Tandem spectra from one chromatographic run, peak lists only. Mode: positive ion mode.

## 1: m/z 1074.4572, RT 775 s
536.729 999
538.743 515
537.732 453
539.750 193
522.744 90
536.808 65

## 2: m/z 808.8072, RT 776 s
184.124 999
494.707 289
674.792 195
523.744 144
808.810 137
750.721 136
536.747 120
752.749 120
432.481 117
751.800 115
522.744 110
510.739 107
272.324 105
676.821 96
528.492 94
467.461 93
510.705 93
751.748 91

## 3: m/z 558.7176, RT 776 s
558.718 999
556.737 481
555.721 238
149.162 115
519.238 103
155.190 96
231.226 93
302.227 90
466.667 85
510.670 82
544.036 82
166.159 78
537.720 78
352.402 76
356.163 73
430.252 70
513.604 70
465.705 66

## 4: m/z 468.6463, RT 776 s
466.666 999
395.430 94
239.082 90
299.011 90
450.971 85
300.963 84
113.130 80
290.231 78
425.432 77
240.193 75
466.482 75
466.748 73
290.295 72
238.271 70
214.260 68
121.021 64
450.679 64
179.230 63

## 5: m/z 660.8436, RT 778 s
124.122 999
123.127 125
510.707 124
657.845 116
365.255 88
157.137 84
329.895 68
125.120 67
105.099 66
615.772 65
291.281 64
538.706 64
182.182 63
658.767 60
658.808 58
205.167 57
109.134 56
135.152 55

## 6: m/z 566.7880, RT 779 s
564.773 999
520.737 915
521.739 767
510.708 712
566.786 675
511.715 582
548.729 384
293.747 354
311.384 295
209.208 291
288.182 282
142.165 274
300.371 274
135.157 266
200.124 253
185.035 236
492.695 232
523.361 232

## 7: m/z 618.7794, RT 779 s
618.778 999
165.140 202
367.688 186
230.983 184
419.194 174
95.113 171
345.103 166
616.749 166
248.277 158
516.542 153
137.104 151
387.395 151
573.529 151
186.235 146
537.744 138
119.041 135
180.202 135
291.319 135

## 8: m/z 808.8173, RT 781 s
184.126 999
494.711 793
510.710 438
808.823 288
538.742 269
185.132 257
749.741 240
495.716 214
511.715 206
496.717 195
674.810 191
523.755 179
147.026 177
165.172 150
627.714 144
224.225 134
522.599 134
184.200 132

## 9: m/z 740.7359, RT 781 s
164.054 999
121.000 409
697.692 309
739.071 243
494.711 226
203.184 205
670.800 205
738.722 194
602.698 187
231.160 179
544.721 153
339.386 147
184.120 145
487.591 145
96.940 141
206.153 141
599.676 138
483.307 132

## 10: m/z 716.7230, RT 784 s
577.680 999
575.663 534
576.667 316
578.689 288
306.363 171
184.122 159
536.723 143
495.700 139
239.297 122
313.361 107
714.723 107
411.009 98
494.703 97
337.371 96
139.150 94
573.768 90
339.386 89
359.305 87

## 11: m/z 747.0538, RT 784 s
184.124 999
605.720 652
603.701 578
606.729 378
604.706 285
494.704 222
213.170 185
510.709 183
747.047 183
495.703 153
109.133 138
153.175 138
184.179 136
185.133 136
606.828 134
105.141 130
124.121 125
252.197 125

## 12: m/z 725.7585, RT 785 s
666.670 999
725.757 913
542.638 636
543.645 352
722.856 258
192.164 223
667.674 205
191.149 190
184.121 181
147.023 170
231.189 144
628.722 142
723.867 142
186.153 131
191.181 131
230.185 124
495.710 124
666.886 124

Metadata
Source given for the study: Pseudomonas aeruginosa group
Instrument: maXis
Setting: pH 6
Material: sputum culture in artificial CF medium
Dataset: WinCF pH Experiments
